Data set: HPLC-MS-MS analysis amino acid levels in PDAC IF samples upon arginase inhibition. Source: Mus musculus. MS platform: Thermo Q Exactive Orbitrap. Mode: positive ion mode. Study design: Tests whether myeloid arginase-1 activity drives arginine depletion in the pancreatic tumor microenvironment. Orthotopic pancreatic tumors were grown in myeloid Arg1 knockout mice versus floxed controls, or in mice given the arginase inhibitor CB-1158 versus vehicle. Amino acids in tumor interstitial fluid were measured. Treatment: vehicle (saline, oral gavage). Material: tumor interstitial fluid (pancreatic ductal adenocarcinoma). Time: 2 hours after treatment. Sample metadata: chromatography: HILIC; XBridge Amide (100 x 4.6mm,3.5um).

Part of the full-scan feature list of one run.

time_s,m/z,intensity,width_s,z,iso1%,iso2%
503,162.9969,1.4e5,9,-,-,-
503,244.0940,1.2e5,11,-,-,-
503,194.9452,1.1e5,7,-,-,-
503,348.0684,1.0e5,10,-,-,-
503,169.9646,9.5e4,9,-,-,-
503,267.1334,7.1e4,11,-,-,-
503,97.0282,7.0e4,10,-,-,-
503,139.1230,4.1e4,13,-,-,-
503,77.0708,4.0e4,9,-,-,-
504,92.0163,1.5e5,11,-,-,-
504,147.1126,5.2e4,13,-,-,-
506,162.1850,7.1e5,7,-,-,-
506,162.1356,4.6e5,16,-,-,-
506,162.0990,4.1e5,11,-,-,-
506,162.0903,3.7e5,16,-,-,-
506,220.1651,2.4e5,14,-,-,-
506,249.1552,1.3e5,20,-,-,-
506,213.0153,1.1e5,14,-,-,-
506,61.0398,1.1e5,78,-,-,-
506,191.1244,9.3e4,9,-,-,-
506,153.9999,8.7e4,11,-,-,-
506,90.0642,5.6e4,10,-,-,-
506,102.0660,5.3e4,29,-,-,-
507,162.1232,6.0e5,11,-,-,-
507,265.2115,2.5e5,11,-,-,-
507,90.0580,2.3e5,13,-,-,-
507,138.0258,1.1e5,10,-,-,-
507,359.0592,6.5e4,9,-,-,-
507,120.0555,6.1e4,29,-,-,-
509,134.0184,4.9e5,14,-,-,-
509,149.9925,4.2e5,14,-,-,-
509,207.9878,2.7e5,11,-,-,-
509,165.9660,1.8e5,14,-,-,-
509,91.0518,1.5e5,13,-,-,-
509,187.1259,1.3e5,35,-,-,-
509,60.0805,1.0e5,13,-,-,-
509,307.1089,9.7e4,9,-,-,-
509,131.3688,9.1e4,13,-,-,-
509,227.2225,7.6e4,38,-,-,-
509,119.0806,6.4e4,13,-,-,-
510,163.0786,7.0e5,14,-,-,-
510,192.0142,7.0e5,13,-,-,-
510,131.3714,6.7e5,17,-,-,-
510,152.0218,4.2e5,13,-,-,-
510,367.1489,4.2e5,13,1,20,-
510,301.1015,2.3e5,9,-,-,-
510,163.0750,1.8e5,16,-,-,-
510,271.0707,1.6e5,12,-,-,-
510,161.1579,1.5e5,13,-,-,-
510,67.0417,1.2e5,52,-,-,-
510,230.0787,1.2e5,4,-,-,-
510,160.1333,7.2e4,17,-,-,-
510,103.0389,6.8e4,11,-,-,-
510,115.0498,6.0e4,9,-,-,-
510,85.0278,4.8e4,11,-,-,-
510,98.0598,4.5e4,13,-,-,-
510,61.0479,3.9e4,21,-,-,-
511,102.0548,6.2e5,6,-,-,-
511,176.0404,4.5e5,14,-,-,-
511,416.1967,3.7e5,7,-,-,-
511,264.1425,3.0e5,10,-,-,-
511,432.1702,2.4e5,7,-,-,-
511,132.7843,1.9e5,10,-,-,-
511,131.3745,1.8e5,13,-,-,-
511,171.0292,1.7e5,13,-,-,-
511,155.0554,1.4e5,12,-,-,-
511,230.0445,1.4e5,10,-,-,-
511,93.0586,1.1e5,13,-,-,-
511,315.1632,1.1e5,10,-,-,-
513,161.1541,6.8e5,13,1,21,-
513,162.1832,5.6e5,10,-,-,-
513,298.1753,3.7e5,12,-,-,-
513,87.0785,1.5e5,10,-,-,-
513,127.0802,9.4e4,16,-,-,-
514,132.0930,4.3e5,12,-,-,-
514,164.0289,2.3e5,9,-,-,-
514,125.0710,1.8e5,19,-,-,-
514,231.1699,1.2e5,10,-,-,-
514,195.9767,1.2e5,9,-,-,-
514,169.0395,1.1e5,10,-,-,-
514,290.1592,1.1e5,10,-,-,-
514,120.0609,9.5e4,10,-,-,-
514,172.1522,8.0e4,38,-,-,-
514,90.4543,7.1e4,17,-,-,-
514,99.0552,5.1e4,10,-,-,-
516,180.0031,3.0e5,10,-,-,-
516,144.1017,1.9e5,17,-,-,-
516,126.0548,1.8e5,55,-,-,-
516,185.0133,1.8e5,10,-,-,-
516,190.1434,1.2e5,16,-,-,-
516,214.0666,1.2e5,13,-,-,-
516,132.1198,9.6e4,17,-,-,-
516,217.1292,9.4e4,10,-,-,-
516,172.1330,6.9e4,8,-,-,-
516,218.0334,6.1e4,7,-,-,-
516,329.1928,5.8e4,6,-,-,-
517,146.0922,6.8e5,13,-,-,-
517,107.0652,5.4e5,13,-,-,-
517,124.0724,4.7e5,10,-,-,-
517,78.0670,4.1e5,12,-,-,-
517,313.1076,3.7e5,16,-,-,-
517,427.1345,3.3e5,7,-,-,-
517,384.1492,3.0e5,9,-,-,-
517,362.0944,2.1e5,8,-,-,-
517,330.0724,1.9e5,17,-,-,-
517,255.0644,1.9e5,9,-,-,-
517,173.0918,1.5e5,24,-,-,-
517,124.0788,1.2e5,9,-,-,-
517,161.0918,1.1e5,8,-,-,-
517,354.0236,1.1e5,6,-,-,-
517,421.1312,9.2e4,6,-,-,-
517,406.1318,8.6e4,7,-,-,-
517,121.0623,7.8e4,7,-,-,-
517,401.1757,7.2e4,10,-,-,-
517,166.1020,6.7e4,7,-,-,-
519,419.2144,3.9e5,10,1,15,-
519,356.0770,3.9e5,8,-,-,-
519,394.1727,2.4e5,8,-,-,-
519,378.0680,2.4e5,8,-,-,-
519,221.0181,2.2e5,11,-,-,-
519,346.0457,1.9e5,29,-,-,-
519,140.0428,1.8e5,10,-,-,-
519,340.0994,1.7e5,11,-,-,-
519,189.5583,1.6e5,7,-,-,-
519,210.5663,1.2e5,6,-,-,-
519,256.1791,1.2e5,11,-,-,-
519,231.0972,1.1e5,14,-,-,-
519,419.3144,9.7e4,33,-,-,-
519,310.0861,9.2e4,19,-,-,-
519,79.0425,8.7e4,7,-,-,-
519,276.1432,7.9e4,6,-,-,-
519,101.0344,7.3e4,13,-,-,-
519,84.0573,7.0e4,89,-,-,-
519,70.0217,6.1e4,8,-,-,-
520,277.0831,4.2e5,10,-,-,-
520,198.1233,4.1e5,12,-,-,-
520,408.6424,1.7e5,8,-,-,-
520,98.9830,1.3e5,6,-,-,-
520,171.0633,8.1e4,10,-,-,-
520,174.0626,7.2e4,11,-,-,-
520,194.0486,6.5e4,11,-,-,-
520,281.0881,4.7e4,7,-,-,-
522,207.1450,5.8e5,11,-,-,-
522,84.0441,5.1e5,7,-,-,-
522,129.0657,4.2e5,19,-,-,-
522,309.0938,3.0e5,17,-,-,-
522,269.0947,1.8e5,11,-,-,-
522,361.2090,1.2e5,8,-,-,-
522,191.1022,1.2e5,13,-,-,-
522,386.1675,1.2e5,10,-,-,-
522,261.0652,9.1e4,13,-,-,-
522,119.0584,8.9e4,8,-,-,-
522,236.9920,8.7e4,14,-,-,-
522,158.0810,8.2e4,46,-,-,-
522,317.1578,8.0e4,10,-,-,-
522,157.0969,7.5e4,30,-,-,-
522,71.0712,6.8e4,10,-,-,-
523,148.0527,6.7e5,11,-,-,-
523,375.1629,5.7e5,11,1,18,-
523,262.1281,3.6e5,10,-,-,-
523,403.1944,1.8e5,10,-,-,-
523,470.2250,1.6e5,11,-,-,-
523,217.1541,1.1e5,13,-,-,-
523,71.0723,9.2e4,10,-,-,-
523,127.0865,7.5e4,33,-,-,-
523,176.0915,5.1e4,11,-,-,-
523,150.1122,5.0e4,10,-,-,-
523,66.0339,4.2e4,14,-,-,-
524,124.9989,5.1e5,14,-,-,-
524,148.0705,1.5e5,10,-,-,-
524,260.0444,1.4e5,14,-,-,-
524,348.0886,1.4e5,11,-,-,-
524,256.1749,1.1e5,23,-,-,-
524,148.1085,1.0e5,13,-,-,-
524,64.7772,6.3e4,13,-,-,-
524,105.1039,6.0e4,23,-,-,-
526,64.5264,5.1e5,14,-,-,-
526,258.2530,5.0e5,14,-,-,-
526,258.0833,3.8e5,13,-,-,-
526,256.1845,3.6e5,7,-,-,-
526,98.9832,1.3e5,7,-,-,-
526,364.0632,1.3e5,14,-,-,-
526,158.1174,7.8e4,55,-,-,-
527,149.0573,6.4e5,13,-,-,-
527,90.0912,6.3e5,27,-,-,-
527,258.1359,3.8e5,13,-,-,-
527,130.0440,3.4e5,7,-,-,-
527,176.1277,3.0e5,10,-,-,-
527,258.0582,2.8e5,6,-,-,-
527,362.0830,2.7e5,10,-,-,-
527,252.1436,2.3e5,17,-,-,-
527,148.9050,2.2e5,4,-,-,-
527,284.1058,1.9e5,16,-,-,-
527,89.0546,1.9e5,10,-,-,-
527,262.2007,1.6e5,19,-,-,-
527,333.0594,1.6e5,10,-,-,-
527,147.0947,1.5e5,10,-,-,-
527,449.1260,1.3e5,10,-,-,-
527,80.0493,1.1e5,9,-,-,-
527,130.0654,1.0e5,13,-,-,-
527,230.0507,8.5e4,7,-,-,-
527,189.0866,8.5e4,7,-,-,-
527,118.0837,8.0e4,17,-,-,-
527,130.0409,7.5e4,7,-,-,-
527,138.0485,7.3e4,27,-,-,-
527,129.3601,6.8e4,7,-,-,-
527,98.0579,4.7e4,9,-,-,-
529,153.0706,5.8e5,10,-,-,-
529,79.0429,5.7e5,16,-,-,-
529,207.9978,4.0e5,14,-,-,-
529,147.9967,3.8e5,10,-,-,-
529,192.0238,2.8e5,11,-,-,-
529,147.2256,2.5e5,9,-,-,-
529,147.0143,2.5e5,13,-,-,-
529,189.1230,2.2e5,11,-,-,-
529,148.0487,2.2e5,12,-,-,-
529,117.0656,2.1e5,14,-,-,-
529,148.0412,2.0e5,13,-,-,-
529,486.2195,1.9e5,13,-,-,-
529,190.1181,1.8e5,14,-,-,-
529,357.2121,1.7e5,13,-,-,-
529,465.0995,1.7e5,10,-,-,-
529,227.0333,1.6e5,16,-,-,-
529,147.0664,1.4e5,14,-,-,-
529,147.0885,1.3e5,9,-,-,-
529,96.0442,9.9e4,185,-,-,-
529,268.0597,7.3e4,10,-,-,-
530,148.9024,4.7e5,9,-,-,-
530,191.0398,3.7e5,10,-,-,-
530,146.2493,3.5e5,10,-,-,-
530,473.1637,2.8e5,10,-,-,-
530,146.1103,2.7e5,7,-,-,-
530,129.3620,2.1e5,9,-,-,-
530,332.0747,2.0e5,9,-,-,-
530,130.7429,2.0e5,9,-,-,-
530,495.1460,1.6e5,7,-,-,-
530,146.1082,1.2e5,7,-,-,-
530,153.0766,9.3e4,11,-,-,-
530,139.0864,9.2e4,32,-,-,-
530,222.1443,9.1e4,6,-,-,-
530,99.0551,8.5e4,22,-,-,-
530,151.0474,7.9e4,7,-,-,-
530,124.0585,6.8e4,22,-,-,-
532,205.1291,6.4e5,9,-,-,-
532,229.1176,4.9e5,10,-,-,-
532,213.1228,3.9e5,20,-,-,-
532,106.0860,2.5e5,13,-,-,-
532,131.0468,2.3e5,10,-,-,-
532,246.2060,2.0e5,53,-,-,-
532,86.0598,1.9e5,19,-,-,-
532,369.2118,1.4e5,9,-,-,-
532,203.1830,7.0e4,30,-,-,-
532,331.1005,6.9e4,6,-,-,-
532,115.0631,6.5e4,30,-,-,-
533,261.1441,3.8e5,7,-,-,-
533,87.0439,2.5e5,13,-,-,-
533,60.0810,1.9e5,13,-,-,-
533,453.0995,1.6e5,6,-,-,-
533,167.0213,1.4e5,9,-,-,-
533,224.1250,1.3e5,12,-,-,-
533,310.1754,1.1e5,10,-,-,-
533,134.1285,8.5e4,19,-,-,-
533,245.0437,8.5e4,9,-,-,-
533,353.0821,8.4e4,7,-,-,-
533,212.1389,7.9e4,21,-,-,-
533,225.0714,7.6e4,7,-,-,-
533,209.0118,7.4e4,9,-,-,-
533,114.0548,7.3e4,62,-,-,-
533,226.0495,7.1e4,9,-,-,-
533,139.0501,6.3e4,20,-,-,-
535,431.1179,5.0e5,9,1,12,-
535,174.1484,3.7e5,9,-,-,-
535,469.0737,1.8e5,7,-,-,-
535,159.1925,1.6e5,10,-,-,-
535,158.1537,1.3e5,19,-,-,-
535,260.0268,1.0e5,9,-,-,-
535,422.0689,7.5e4,6,-,-,-
535,274.0682,7.1e4,6,-,-,-
536,118.0790,5.6e5,10,-,-,-
536,276.0002,4.5e5,10,-,-,-
536,146.1114,4.2e5,10,-,-,-
536,110.0711,2.9e5,12,-,-,-
536,157.0735,1.0e5,9,-,-,-
536,178.0084,1.0e5,7,-,-,-
536,276.1912,9.0e4,10,-,-,-
536,174.1314,5.6e4,20,-,-,-
536,98.0598,3.7e4,7,-,-,-
537,193.9822,5.5e5,12,-,-,-
537,161.1303,4.5e5,9,-,-,-
537,144.0654,4.0e5,12,-,-,-
537,215.2226,3.9e5,12,-,-,-
537,396.1743,3.1e5,9,-,-,-
537,88.0392,2.9e5,12,-,-,-
537,239.1723,2.7e5,7,-,-,-
537,129.1384,2.3e5,12,-,-,-
537,293.9722,1.6e5,15,-,-,-
537,87.0551,1.5e5,12,-,-,-
537,462.9672,1.4e5,6,-,-,-
537,178.0583,1.2e5,7,-,-,-
537,349.0728,1.2e5,12,-,-,-
537,198.9926,1.1e5,7,-,-,-
537,74.0235,1.0e5,14,-,-,-
537,281.0281,1.0e5,15,-,-,-
537,393.9806,8.6e4,6,-,-,-
537,217.0600,8.3e4,6,-,-,-
537,434.1300,8.3e4,6,-,-,-
537,258.2363,7.7e4,7,-,-,-
537,202.0979,7.7e4,7,-,-,-
537,120.0555,5.1e4,10,-,-,-
539,161.0804,2.4e5,9,-,-,-
539,211.2728,1.5e5,12,-,-,-
539,161.0836,1.3e5,10,-,-,-
539,472.0862,1.0e5,7,-,-,-
539,380.9486,9.3e4,6,-,-,-
539,92.0462,8.1e4,7,-,-,-
539,188.1753,7.8e4,16,-,-,-
540,96.9216,5.0e5,6,-,-,-
540,156.0719,4.0e5,19,-,-,-
540,121.0872,3.3e5,16,-,-,-
540,110.0269,3.0e5,6,-,-,-
540,138.1135,1.8e5,16,-,-,-
540,192.9982,1.7e5,12,-,-,-
540,163.1088,1.4e5,12,-,-,-
540,375.0972,6.5e4,10,-,-,-
540,283.8884,5.7e4,7,-,-,-
542,182.1164,5.6e5,13,-,-,-
542,117.0842,4.8e5,13,-,-,-
542,214.9666,4.7e5,12,-,-,-
542,163.0894,3.6e5,12,-,-,-
542,428.0236,2.1e5,9,-,-,-
542,361.2313,1.6e5,9,-,-,-
542,205.1194,1.4e5,13,-,-,-
542,231.9380,1.3e5,12,-,-,-
542,237.9873,1.3e5,13,-,-,-
542,236.0403,1.3e5,10,-,-,-
542,114.0314,1.2e5,17,-,-,-
542,298.0080,1.1e5,10,-,-,-
542,390.0676,1.0e5,6,-,-,-
542,233.0782,9.6e4,23,-,-,-
542,113.0707,7.7e4,25,-,-,-
542,134.1107,7.5e4,9,-,-,-
543,139.0153,5.7e5,7,-,-,-
543,247.9120,5.4e5,12,-,-,-
543,194.0323,5.0e5,16,-,-,-
543,386.0252,3.6e5,13,-,-,-
543,183.9593,2.9e5,10,-,-,-
543,220.0721,2.9e5,13,-,-,-
543,437.1430,2.5e5,7,-,-,-
543,389.9509,1.8e5,9,-,-,-
543,169.9944,1.5e5,10,-,-,-
543,249.9101,1.2e5,12,-,-,-
543,332.9607,7.3e4,7,-,-,-
543,216.9649,6.0e4,7,-,-,-
545,231.9881,6.1e5,13,-,-,-
545,203.0434,5.3e5,17,-,-,-
545,96.9275,4.6e5,7,-,-,-
545,279.9382,3.5e5,10,-,-,-
545,256.0276,3.1e5,10,-,-,-
545,210.9402,3.0e5,15,-,-,-
545,339.0335,2.7e5,16,-,-,-
545,306.9487,2.6e5,9,-,-,-
545,294.9868,2.4e5,9,-,-,-
545,475.0985,2.3e5,7,-,-,-
545,187.9664,2.2e5,9,-,-,-
545,177.0878,2.0e5,14,-,-,-
545,423.9811,1.9e5,13,-,-,-
545,349.9907,1.7e5,9,-,-,-
545,345.8885,1.5e5,10,-,-,-
545,356.9872,1.5e5,9,-,-,-
545,282.0500,1.3e5,7,-,-,-
545,281.9358,1.3e5,7,-,-,-
545,258.0277,1.2e5,9,-,-,-
545,219.9171,1.1e5,9,-,-,-
545,454.9633,1.0e5,7,-,-,-
545,307.9327,9.3e4,12,-,-,-
545,181.1326,8.6e4,9,-,-,-
545,109.0759,8.4e4,30,-,-,-
545,404.9253,8.3e4,7,-,-,-
545,443.8652,7.6e4,7,-,-,-
545,283.1888,7.5e4,13,-,-,-
545,243.0549,6.9e4,9,-,-,-
545,266.1512,6.7e4,10,-,-,-
545,223.9242,5.8e4,6,-,-,-
546,452.9844,6.6e5,10,-,-,-
546,240.9992,5.9e5,13,-,-,-
546,357.0055,2.8e5,10,-,-,-
546,283.9452,2.7e5,9,-,-,-
546,377.9146,2.0e5,10,-,-,-
546,454.9825,1.9e5,9,-,-,-
546,381.9217,1.7e5,7,-,-,-
546,137.6885,1.7e5,16,-,-,-
546,338.9758,1.5e5,9,-,-,-
546,233.9863,9.6e4,12,-,-,-
546,277.1042,7.7e4,19,-,-,-
546,246.0038,6.5e4,9,-,-,-
548,74.0785,5.7e5,17,-,-,-
548,237.9784,2.6e5,20,-,-,-
548,360.1489,2.5e5,12,-,-,-
548,492.0192,2.3e5,7,-,-,-
548,330.9632,1.8e5,10,-,-,-
